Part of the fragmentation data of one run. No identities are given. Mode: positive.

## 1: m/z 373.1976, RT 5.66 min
strong (> 25 %): 268.2605 / 269.2656. weak (≤ 25 %): 77.9784 / 95.0872 / 105.0735 / 107.0451 / 145.0975 / 147.1377 / 156.1049 / 166.1525 / 168.9728 / 175.9717 / 181.1034 / 188.1612 / 191.1425 / 193.0961 / 193.1348 / 240.0512 / 264.9835 / 270.8729 / 273.1089 / 313.1676.

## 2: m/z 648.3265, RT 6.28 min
strong (> 25 %): 648.3239. weak (≤ 25 %): 109.0989 / 131.0927 / 137.0959 / 140.9516 / 147.0776 / 157.0958 / 173.1015 / 233.1509 / 244.0753 / 255.1742 / 261.1117 / 262.8169 / 273.1833 / 291.1918 / 351.1558 / 357.1714 / 368.2373 / 371.2191 / 391.2451 / 475.2738 / 646.5698.

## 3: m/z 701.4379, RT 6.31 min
strong (> 25 %): 319.2217 / 396.2243 / 701.4417. weak (≤ 25 %): 259.1284 / 261.1696 / 273.1467 / 294.1404 / 328.2128 / 331.2268 / 337.1019 / 349.2263 / 352.2147 / 353.0770 / 363.2500 / 365.2077 / 373.2351 / 381.2055 / 397.2293 / 403.2496 / 405.2609 / 407.1877 / 543.2836.

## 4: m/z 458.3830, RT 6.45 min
strong (> 25 %): 458.3830. weak (≤ 25 %): 74.9228 / 83.0817 / 95.0832 / 116.0684 / 144.0946 / 153.0186 / 166.9039 / 173.9626 / 196.0908 / 239.1801 / 259.0176 / 288.1595 / 291.8733 / 305.1472 / 315.1842 / 339.1801 / 357.1759 / 384.3250 / 398.2572 / 414.0667 / 414.3819.

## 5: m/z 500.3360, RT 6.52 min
strong (> 25 %): 257.1502 / 387.2469 / 388.2504 / 500.3288. weak (≤ 25 %): 145.0950 / 147.0487 / 149.0951 / 194.9377 / 212.0999 / 241.1493 / 258.1530 / 277.1352 / 289.2073 / 353.1852 / 369.1458 / 370.2368 / 383.1636 / 397.1812 / 400.2824 / 401.2246 / 408.2271 / 494.2084.

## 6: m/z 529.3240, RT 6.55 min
strong (> 25 %): 432.2718 / 433.2739. weak (≤ 25 %): 91.0485 / 121.1113 / 157.1005 / 180.0402 / 195.0067 / 222.0720 / 225.1248 / 234.0462 / 235.9539 / 238.1423 / 311.0863 / 317.2169 / 348.2459 / 352.1878 / 387.2031 / 423.2185 / 427.7331 / 432.3323 / 434.2827 / 529.3316.

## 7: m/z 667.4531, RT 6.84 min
strong (> 25 %): 317.2063 / 373.2320 / 374.2344. weak (≤ 25 %): 125.0568 / 151.0382 / 178.0399 / 201.1646 / 215.0687 / 280.2409 / 288.0888 / 302.2166 / 303.1974 / 318.2115 / 319.2218 / 319.2667 / 355.2235 / 371.2147 / 375.2413 / 387.2522 / 392.2516 / 571.1489 / 582.2477.

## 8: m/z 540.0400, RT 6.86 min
strong (> 25 %): 201.9948 / 203.9916 / 205.9875. weak (≤ 25 %): 117.0097 / 122.9539 / 130.0411 / 132.0374 / 140.0520 / 153.0630 / 156.9803 / 166.0174 / 202.9961 / 204.9902 / 206.0264 / 212.1084 / 227.8804 / 353.9727 / 355.9688 / 357.9673 / 383.9647 / 520.3406 / 538.3428.

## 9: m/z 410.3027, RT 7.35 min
strong (> 25 %): 410.3018. weak (≤ 25 %): 91.0505 / 93.0647 / 95.0834 / 108.0451 / 117.0701 / 125.0504 / 127.0748 / 128.0672 / 129.0635 / 145.1002 / 147.1210 / 150.0993 / 167.1073 / 179.0848 / 180.7962 / 187.1132 / 190.1026 / 199.1064 / 241.1956 / 364.1404 / 394.3261.

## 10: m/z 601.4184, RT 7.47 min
strong (> 25 %): 323.1949 / 324.1976. weak (≤ 25 %): 93.0665 / 121.0634 / 138.9104 / 140.0561 / 147.1108 / 164.0352 / 197.0890 / 216.0555 / 223.0985 / 229.1487 / 239.1806 / 241.0905 / 249.1512 / 290.3442 / 291.0152 / 357.6786 / 369.2296 / 385.2130 / 405.1841 / 552.5988.

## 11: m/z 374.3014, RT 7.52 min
strong (> 25 %): 179.1404. weak (≤ 25 %): 66.9429 / 108.9125 / 109.0609 / 109.0952 / 109.1159 / 117.0678 / 123.0761 / 123.1215 / 131.0847 / 135.0829 / 137.0926 / 166.1090 / 169.0633 / 176.0826 / 180.1429 / 187.1374 / 190.0805 / 254.8121 / 279.2271 / 321.2386 / 374.2997.

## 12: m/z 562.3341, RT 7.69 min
strong (> 25 %): 338.1555 / 562.3309. weak (≤ 25 %): 164.0427 / 176.0641 / 209.2001 / 241.1048 / 252.0430 / 278.2248 / 308.3018 / 333.2497 / 339.1543 / 344.2055 / 383.2644 / 385.1894 / 385.2596 / 389.2576 / 396.0921 / 419.1432 / 439.6851 / 519.7775 / 525.5037 / 559.3983.

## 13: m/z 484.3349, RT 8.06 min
strong (> 25 %): 168.0355. weak (≤ 25 %): 70.9520 / 108.9969 / 121.0632 / 138.9079 / 147.0388 / 161.1806 / 164.9298 / 167.0474 / 175.1130 / 199.1032 / 217.1553 / 228.2255 / 236.1494 / 239.1188 / 273.0332 / 291.1200 / 317.1603 / 339.2841 / 403.1854 / 449.3116 / 482.4480.

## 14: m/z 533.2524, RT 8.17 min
strong (> 25 %): 515.2464 / 516.2431 / 533.2542. weak (≤ 25 %): 107.0863 / 109.0994 / 138.9151 / 178.0985 / 237.1405 / 248.0604 / 267.1790 / 276.1663 / 305.2520 / 313.1166 / 359.3008 / 437.2669 / 454.3025 / 461.2181 / 467.1843 / 473.2490 / 487.2504 / 489.2287 / 500.2270.

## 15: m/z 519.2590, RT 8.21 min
strong (> 25 %): 519.2586. weak (≤ 25 %): 107.0574 / 116.0355 / 125.0524 / 139.1072 / 149.0950 / 167.1123 / 172.0567 / 202.1245 / 225.1160 / 233.1531 / 235.1273 / 245.2193 / 257.1561 / 329.1565 / 374.1618 / 392.1614 / 411.1075 / 459.2614 / 463.1965 / 516.3346 / 517.3264.

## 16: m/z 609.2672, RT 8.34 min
strong (> 25 %): 550.2453 / 609.2669. weak (≤ 25 %): 138.9008 / 139.1070 / 148.8449 / 169.1225 / 180.8893 / 186.9632 / 221.2284 / 260.2348 / 286.2864 / 319.1173 / 327.2242 / 403.3368 / 433.2722 / 465.2733 / 475.2311 / 491.2287 / 551.2589 / 604.2335 / 606.5518 / 607.3746.

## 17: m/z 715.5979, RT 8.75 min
strong (> 25 %): 342.9947 / 352.2847 / 715.6026. weak (≤ 25 %): 105.0656 / 179.0657 / 215.0343 / 241.1433 / 248.2079 / 260.8132 / 265.1782 / 289.0960 / 290.0033 / 291.2225 / 345.9676 / 346.2079 / 392.8671 / 399.2324 / 431.2813 / 447.8097 / 555.0931 / 561.2737 / 577.5390.

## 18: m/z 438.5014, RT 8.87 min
strong (> 25 %): 438.5009. weak (≤ 25 %): 83.0871 / 86.0449 / 86.1113 / 130.9968 / 135.0411 / 149.0244 / 179.0652 / 186.2219 / 193.1153 / 194.0557 / 211.0354 / 233.1498 / 242.2869 / 256.8913 / 268.3007 / 286.1015 / 358.1330 / 378.2021 / 390.2893 / 420.8497 / 424.3437.

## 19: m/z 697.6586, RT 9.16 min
strong (> 25 %): 360.3227. weak (≤ 25 %): 103.9480 / 115.0892 / 151.1121 / 197.1928 / 208.1010 / 213.1178 / 219.9333 / 256.8238 / 258.8173 / 316.1428 / 357.1834 / 360.2067 / 360.2331 / 360.3750 / 361.3251 / 362.3324 / 362.3876 / 399.3442 / 469.0349 / 531.3821 / 694.4980.

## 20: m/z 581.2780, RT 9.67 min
strong (> 25 %): 521.3215 / 522.3283. weak (≤ 25 %): 127.1459 / 140.9108 / 142.9353 / 144.9367 / 166.0879 / 195.1394 / 199.0942 / 218.8746 / 227.1749 / 239.1857 / 252.0831 / 288.8916 / 342.7710 / 415.3545 / 431.0891 / 483.4207 / 491.3245 / 522.3906 / 523.3223 / 524.3168.

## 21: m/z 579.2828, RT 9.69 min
strong (> 25 %): 142.9372 / 521.3234 / 522.3289. weak (≤ 25 %): 80.9465 / 100.1044 / 103.0476 / 196.0601 / 200.8629 / 209.0992 / 230.9815 / 282.3111 / 324.2908 / 325.2796 / 342.7570 / 415.4026 / 437.2992 / 498.2501 / 521.4024 / 521.6547 / 522.4357 / 523.3173 / 560.1750.

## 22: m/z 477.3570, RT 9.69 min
strong (> 25 %): 82.0772 / 109.0991 / 137.0583 / 137.1235 / 165.1110 / 167.1069 / 175.0813 / 184.8907 / 191.0269 / 198.8575 / 228.2309 / 256.2574 / 301.1805 / 302.7972 / 309.1641 / 363.1992 / 374.1728 / 441.3158 / 445.2542 / 474.3214 / 475.2873 / 475.3389.

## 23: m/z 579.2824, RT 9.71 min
strong (> 25 %): 521.3232 / 522.3253. weak (≤ 25 %): 103.0435 / 125.0166 / 137.0909 / 142.9387 / 147.0121 / 187.0364 / 223.0949 / 224.0193 / 229.1932 / 313.0313 / 319.1953 / 323.1676 / 374.4342 / 402.9533 / 410.2004 / 462.3959 / 491.5280 / 523.3358 / 524.3139 / 576.3879.

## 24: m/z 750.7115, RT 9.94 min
strong (> 25 %): 92.9746 / 372.7400 / 374.7312 / 376.7310 / 425.7444 / 428.7022 / 430.6993 / 432.6908 / 480.7393 / 485.6933. weak (≤ 25 %): 256.8161 / 258.8164 / 316.7680 / 318.7711 / 370.7385 / 375.8397 / 378.7281 / 427.7313 / 434.6880 / 483.6916 / 486.6574 / 520.2994.

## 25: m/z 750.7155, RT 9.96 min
strong (> 25 %): 254.8224 / 370.7452 / 372.7404 / 374.7336 / 376.7319 / 428.6986 / 429.7326 / 430.6936 / 431.7241 / 432.6933 / 483.6995 / 487.6914. weak (≤ 25 %): 199.0056 / 314.7783 / 374.2896 / 425.7378 / 427.7431 / 434.6974 / 485.6999 / 486.6542 / 522.9787 / 612.9500.

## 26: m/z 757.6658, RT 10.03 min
strong (> 25 %): 370.7306 / 430.6995 / 432.6889 / 434.6926 / 486.6577 / 488.6518 / 492.6511 / 544.6235 / 546.6154. weak (≤ 25 %): 142.8389 / 254.8242 / 256.8326 / 258.8127 / 274.7939 / 330.7457 / 372.7443 / 374.7346 / 383.7547 / 428.7005 / 436.6917 / 485.6822 / 548.6052.

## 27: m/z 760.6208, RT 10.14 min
strong (> 25 %): 198.8598 / 385.8976 / 387.8918 / 430.6936 / 432.6978 / 434.6942 / 436.6847 / 488.6570 / 490.6547 / 544.6106 / 546.6182 / 548.6096 / 550.6099. weak (≤ 25 %): 97.0262 / 181.0026 / 190.0155 / 197.0005 / 372.7372 / 428.6952 / 485.6914 / 486.6503 / 492.7219.

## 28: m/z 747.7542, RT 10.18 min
strong (> 25 %): 318.7673 / 369.7715 / 371.7687 / 372.7372 / 374.7323 / 423.7439 / 425.7451 / 427.7369 / 428.6937 / 430.6976 / 432.7001 / 483.7019. weak (≤ 25 %): 256.8260 / 316.7708 / 364.8139 / 376.7339 / 405.0360 / 424.7834 / 478.7445 / 480.7419 / 488.6511 / 535.7336.

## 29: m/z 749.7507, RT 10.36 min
strong (> 25 %): 369.7797 / 371.7782 / 372.7432 / 374.7360 / 376.7294 / 425.7407 / 427.7385 / 428.6963 / 429.7334 / 430.6966 / 432.6928 / 434.6856 / 483.6974 / 486.6688 / 488.6577. weak (≤ 25 %): 256.8190 / 314.7788 / 367.7823 / 370.7492 / 424.7712 / 480.7373 / 485.6972.

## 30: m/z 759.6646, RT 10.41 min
strong (> 25 %): 256.8197 / 430.6953 / 432.6893 / 434.6907 / 436.6892 / 488.6538 / 490.6532 / 544.6182 / 546.6171 / 548.6083. weak (≤ 25 %): 138.9024 / 234.1593 / 236.1285 / 258.8179 / 260.8099 / 314.7781 / 370.7421 / 372.7418 / 374.7289 / 428.7056 / 489.6881 / 550.6115.

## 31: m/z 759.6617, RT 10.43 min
strong (> 25 %): 196.8622 / 254.8231 / 258.8174 / 374.7397 / 428.6990 / 430.7013 / 432.6925 / 434.6979 / 488.6562 / 490.6535 / 543.6582 / 544.6292 / 546.6171 / 548.6099. weak (≤ 25 %): 147.8551 / 256.8208 / 304.8635 / 312.7872 / 370.7411 / 386.7087 / 388.7037 / 467.2236.

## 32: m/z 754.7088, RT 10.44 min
strong (> 25 %): 372.7343 / 430.6924 / 432.6965 / 434.6881 / 486.6602 / 488.6548 / 490.6557. weak (≤ 25 %): 254.8189 / 256.8188 / 312.7800 / 314.7795 / 374.7367 / 378.7208 / 426.7810 / 428.6992 / 483.7094 / 485.6964 / 487.6873 / 490.7032 / 544.6183 / 546.5994 / 546.6263.

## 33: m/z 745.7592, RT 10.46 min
strong (> 25 %): 256.8094 / 316.7827 / 367.7832 / 369.7800 / 370.7421 / 371.7820 / 372.7391 / 374.7321 / 376.7375 / 422.7785 / 425.7450 / 427.7355 / 428.6982 / 430.6950 / 478.7405 / 482.7454 / 483.6980. weak (≤ 25 %): 260.8160 / 432.6975 / 473.7865 / 477.7687 / 480.7398.

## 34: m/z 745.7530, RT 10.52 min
strong (> 25 %): 314.7776 / 316.7790 / 370.7417 / 372.7359 / 374.7342 / 425.7401 / 427.7432 / 428.6977 / 430.6931. weak (≤ 25 %): 254.8188 / 256.8222 / 258.8199 / 367.7842 / 369.7758 / 371.7768 / 372.7988 / 422.7737 / 424.7731 / 477.7864 / 478.7538 / 480.7421 / 482.7356.

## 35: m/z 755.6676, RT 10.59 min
strong (> 25 %): 254.8224 / 428.6976 / 430.6948 / 432.6940 / 434.6886 / 488.6539 / 490.6544. weak (≤ 25 %): 196.8600 / 198.8629 / 254.0572 / 256.8246 / 258.8144 / 312.7788 / 314.7743 / 370.7425 / 372.7373 / 374.7359 / 376.7238 / 429.7401 / 486.6638 / 540.7119 / 546.6149.

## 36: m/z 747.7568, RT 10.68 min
strong (> 25 %): 369.7823 / 370.7370 / 372.7389 / 374.7342 / 376.7312 / 425.7386 / 428.6978 / 429.7391 / 430.6953 / 432.6977. weak (≤ 25 %): 256.8184 / 312.7782 / 314.7781 / 367.7870 / 371.7783 / 423.7440 / 424.7785 / 426.7740 / 478.7365 / 480.7463 / 481.6898 / 482.7320.

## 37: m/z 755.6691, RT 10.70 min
strong (> 25 %): 256.8204 / 258.8193 / 430.6953 / 432.6940 / 434.6896 / 486.6631 / 488.6557 / 490.6537 / 492.6528 / 546.6170. weak (≤ 25 %): 254.8231 / 272.8304 / 372.7404 / 374.7347 / 376.7409 / 383.7516 / 428.7016 / 436.6891 / 483.6982 / 485.7052 / 487.6898 / 543.6627.

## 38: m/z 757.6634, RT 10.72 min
strong (> 25 %): 254.8195 / 372.7324 / 428.6951 / 432.6900 / 434.6921 / 436.6890 / 486.6550 / 487.7033 / 488.6552 / 490.6518 / 492.6513 / 546.6097 / 548.6115. weak (≤ 25 %): 196.8634 / 198.8607 / 256.8203 / 374.7299 / 430.6991 / 438.6812 / 485.6836 / 543.6558 / 544.6147.

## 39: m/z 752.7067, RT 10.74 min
strong (> 25 %): 372.7375 / 376.7299 / 430.6947 / 432.6914 / 434.6917 / 488.6538. weak (≤ 25 %): 175.1361 / 231.0866 / 254.8215 / 258.8096 / 370.7354 / 374.7334 / 378.7207 / 425.7316 / 427.7320 / 428.6984 / 429.7294 / 431.7257 / 436.6833 / 483.7001 / 485.6987 / 544.6221.

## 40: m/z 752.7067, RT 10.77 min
strong (> 25 %): 374.7345 / 428.6980 / 430.6954 / 432.6925 / 434.6894 / 486.6594 / 488.6546. weak (≤ 25 %): 254.8245 / 312.7794 / 370.7461 / 371.1636 / 372.7350 / 376.7299 / 382.7848 / 427.7328 / 429.7319 / 431.7282 / 481.7022 / 485.6913 / 487.6873 / 490.6536 / 538.7036.

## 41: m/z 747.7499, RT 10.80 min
strong (> 25 %): 254.8206 / 314.7781 / 369.7797 / 370.7370 / 372.7401 / 374.7328 / 425.7373 / 427.7340 / 428.6992 / 430.6945 / 432.6969 / 480.7398. weak (≤ 25 %): 316.7756 / 371.7761 / 373.7687 / 376.7267 / 423.7511 / 429.1190 / 429.7261 / 479.7775 / 482.7363 / 483.7055.

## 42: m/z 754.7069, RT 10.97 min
strong (> 25 %): 256.8203 / 374.7311 / 428.6989 / 430.6963 / 432.6902 / 434.6921 / 486.6571 / 487.6936 / 488.6520 / 490.6520. weak (≤ 25 %): 142.9030 / 200.8517 / 254.8231 / 258.8136 / 370.7418 / 372.7383 / 376.7327 / 383.7552 / 485.7030 / 543.6660 / 544.6244 / 546.6169.

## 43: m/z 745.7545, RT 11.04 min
strong (> 25 %): 254.8219 / 256.8172 / 367.7816 / 369.7794 / 370.7363 / 371.7749 / 372.7380 / 423.7412 / 425.7416 / 427.7379 / 428.6992 / 429.7336 / 430.7028 / 483.7118. weak (≤ 25 %): 103.0072 / 314.7745 / 372.3716 / 374.7328 / 422.7864 / 428.9301 / 478.7481 / 480.7496.

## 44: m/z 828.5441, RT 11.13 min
strong (> 25 %): 165.1122 / 166.0964. weak (≤ 25 %): 109.0762 / 124.0853 / 125.8448 / 148.0830 / 162.1011 / 163.0966 / 163.1245 / 164.0938 / 166.1342 / 167.0956 / 169.0991 / 233.0282 / 258.8204 / 334.1335 / 354.1448 / 367.7937 / 403.9475 / 432.6803 / 588.5479 / 685.4461.

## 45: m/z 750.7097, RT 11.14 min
strong (> 25 %): 256.8206 / 372.7389 / 374.7299 / 376.7310 / 428.7023 / 430.6993 / 432.6915 / 434.6856 / 483.6969 / 485.6972 / 486.6537. weak (≤ 25 %): 86.0965 / 198.8619 / 254.8261 / 369.7793 / 378.7238 / 422.7821 / 427.7376 / 436.6843 / 480.7349 / 481.7044 / 519.9667.

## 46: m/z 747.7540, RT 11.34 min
strong (> 25 %): 256.8188 / 258.8165 / 316.7730 / 369.7811 / 370.7448 / 372.7385 / 374.7340 / 376.7332 / 425.7398 / 427.7351 / 428.7014 / 429.7387 / 430.6961 / 432.6929 / 538.7065. weak (≤ 25 %): 254.8229 / 314.7794 / 367.7816 / 478.7464 / 482.7264 / 483.6959 / 488.6543.

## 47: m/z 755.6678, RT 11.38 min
strong (> 25 %): 256.8194 / 430.6998 / 432.6927 / 434.6843 / 486.6537 / 488.6521 / 490.6563. weak (≤ 25 %): 254.8232 / 258.8136 / 316.7703 / 370.7332 / 371.1681 / 372.7331 / 374.7332 / 376.7280 / 378.7340 / 428.6954 / 485.6952 / 487.6888 / 489.6874 / 544.6173 / 546.6119.

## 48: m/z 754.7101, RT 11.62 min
strong (> 25 %): 428.7003 / 430.6979 / 432.6961 / 434.6904 / 483.7099 / 486.6604 / 488.6603 / 490.6534. weak (≤ 25 %): 254.8217 / 256.8192 / 258.8232 / 314.7849 / 316.7748 / 372.7377 / 374.7346 / 376.7330 / 429.7384 / 482.7289 / 485.7038 / 487.7039 / 492.7122 / 546.6063.

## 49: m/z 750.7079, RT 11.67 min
strong (> 25 %): 372.7340 / 374.7363 / 428.6952 / 430.6963 / 432.6916 / 434.6827 / 485.6885 / 488.6573. weak (≤ 25 %): 195.0758 / 196.8615 / 254.8193 / 256.8154 / 314.7734 / 332.0400 / 370.7406 / 371.7867 / 376.7350 / 403.8195 / 427.7345 / 429.7369 / 483.6973 / 486.6578.

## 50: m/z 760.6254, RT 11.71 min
strong (> 25 %): 254.8226 / 256.8196 / 370.7433 / 430.7005 / 434.6926 / 488.6566 / 490.6523 / 492.6532 / 544.6213 / 546.6150 / 548.6101 / 550.6063. weak (≤ 25 %): 124.0830 / 196.8660 / 258.8172 / 314.7857 / 372.7411 / 388.7171 / 428.7005 / 432.6960 / 488.7157 / 502.9395.

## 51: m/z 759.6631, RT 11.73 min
strong (> 25 %): 254.8236 / 256.8226 / 271.1169 / 372.7363 / 428.6980 / 430.7001 / 432.6958 / 434.6871 / 486.6606 / 488.6577 / 490.6598 / 492.6511 / 546.6141 / 548.6156 / 550.6100. weak (≤ 25 %): 196.8631 / 198.8649 / 258.8177 / 374.7357 / 436.6877 / 545.6629 / 667.5768.

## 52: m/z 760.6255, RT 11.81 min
strong (> 25 %): 254.8232 / 256.8212 / 372.7389 / 376.7336 / 428.6952 / 430.6958 / 432.6932 / 488.6608 / 494.6508 / 544.6184 / 546.6193 / 548.6086 / 550.6112. weak (≤ 25 %): 196.8661 / 312.7820 / 370.7428 / 374.7313 / 390.7027 / 434.6889 / 545.6582 / 604.5652 / 606.5714.

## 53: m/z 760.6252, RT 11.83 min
strong (> 25 %): 254.8237 / 258.8171 / 370.7403 / 430.6987 / 432.6945 / 434.6906 / 486.6588 / 488.6621 / 490.6544 / 492.6513 / 544.6105 / 546.6174 / 548.6107 / 550.6063. weak (≤ 25 %): 82.9432 / 152.1035 / 198.8620 / 256.8183 / 372.7320 / 374.7372 / 428.6984 / 436.6797.

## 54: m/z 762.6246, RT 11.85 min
strong (> 25 %): 198.8585 / 254.8247 / 256.8195 / 258.8183 / 372.7373 / 430.6971 / 432.6950 / 434.6886 / 488.6576 / 492.6509 / 544.6320 / 546.6182 / 548.6136 / 550.6127 / 552.6237 / 604.5731. weak (≤ 25 %): 314.7821 / 318.7708 / 370.7427 / 374.7375 / 602.5839 / 606.5683.

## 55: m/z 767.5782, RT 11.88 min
strong (> 25 %): 254.8197 / 256.8201 / 372.7390 / 430.6948 / 432.6949 / 486.6536 / 488.6537 / 490.6516 / 548.6026 / 550.6079 / 552.6009 / 606.5656 / 608.5653. weak (≤ 25 %): 196.8598 / 314.7824 / 329.2613 / 374.7344 / 428.6947 / 434.6931 / 546.6151 / 610.5532 / 664.5190.

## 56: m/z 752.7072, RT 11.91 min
strong (> 25 %): 254.8237 / 374.7309 / 428.6940 / 429.7277 / 430.6922 / 432.6895 / 434.6901 / 486.6574 / 488.6502 / 490.6510. weak (≤ 25 %): 256.8180 / 314.7803 / 314.8058 / 370.7372 / 372.7327 / 376.7327 / 403.2502 / 431.7271 / 436.6826 / 482.7343 / 485.6945 / 487.6882.

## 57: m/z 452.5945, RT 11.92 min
strong (> 25 %): 81.0870 / 97.0894 / 102.1191 / 116.1333 / 148.0468 / 168.0756 / 173.1188 / 175.1547 / 193.1338 / 196.9239 / 200.2534 / 201.0548 / 210.9474 / 213.0432 / 261.3283 / 261.9650 / 267.1974 / 270.1107 / 341.2556 / 351.0800 / 381.8405 / 419.3426.

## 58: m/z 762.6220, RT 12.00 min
strong (> 25 %): 492.6530 / 546.6178 / 548.6124 / 550.6052 / 602.5760 / 604.5736 / 606.5717. weak (≤ 25 %): 158.0968 / 372.7344 / 430.7012 / 432.7090 / 438.6781 / 482.5107 / 486.6576 / 488.6617 / 544.6240 / 545.6608 / 550.6674 / 552.6128 / 603.6157 / 605.6041 / 660.5329.

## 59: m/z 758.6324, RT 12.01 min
strong (> 25 %): 254.8257 / 374.7373 / 430.6945 / 432.6941 / 434.6919 / 486.6647 / 488.6548 / 490.6517 / 492.6508 / 494.6520 / 546.6151 / 548.6126. weak (≤ 25 %): 117.0875 / 232.7805 / 233.0141 / 256.8187 / 370.7394 / 372.7393 / 376.7280 / 485.7002 / 544.6162 / 550.6140.

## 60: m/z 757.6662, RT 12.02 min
strong (> 25 %): 254.8237 / 256.8225 / 314.7834 / 374.7340 / 430.6992 / 432.6984 / 434.6883 / 486.6582 / 488.6555 / 490.6526 / 492.6538 / 544.6176 / 546.6107 / 548.6166. weak (≤ 25 %): 372.7411 / 376.7339 / 378.7248 / 428.6998 / 436.6826 / 487.6984 / 490.7324 / 494.6508.

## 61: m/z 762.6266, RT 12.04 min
strong (> 25 %): 254.8235 / 256.8200 / 258.8184 / 372.7463 / 374.7357 / 428.7011 / 430.7014 / 432.7012 / 436.6898 / 488.6610 / 490.6529 / 492.6518 / 494.6511 / 546.6191 / 548.6138 / 550.6082 / 606.5768. weak (≤ 25 %): 312.7786 / 314.7804 / 370.7417 / 434.6947 / 552.6002.

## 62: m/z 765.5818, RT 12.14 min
strong (> 25 %): 254.8220 / 256.8202 / 370.7390 / 372.7372 / 374.7351 / 428.7006 / 430.7013 / 432.6964 / 488.6571 / 490.6539 / 494.6542 / 546.6168 / 548.6124 / 550.6077 / 604.5790 / 608.5618 / 610.5663. weak (≤ 25 %): 314.7784 / 316.7737 / 434.6899 / 492.6544 / 552.6038.

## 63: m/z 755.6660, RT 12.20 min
strong (> 25 %): 198.8606 / 254.8175 / 256.8187 / 258.8184 / 370.7438 / 372.7393 / 374.7318 / 376.7396 / 428.6988 / 430.6928 / 430.7626 / 432.6886 / 434.6852 / 436.6825 / 436.7658 / 485.6903 / 486.6501 / 487.6953 / 488.6509 / 489.6993 / 546.6171 / 548.6149.

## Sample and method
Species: Porites
Mass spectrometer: maXis
Study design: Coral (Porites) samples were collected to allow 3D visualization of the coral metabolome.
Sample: material: coral tissue
Dataset: 3D Coral Metabolomics
MassIVE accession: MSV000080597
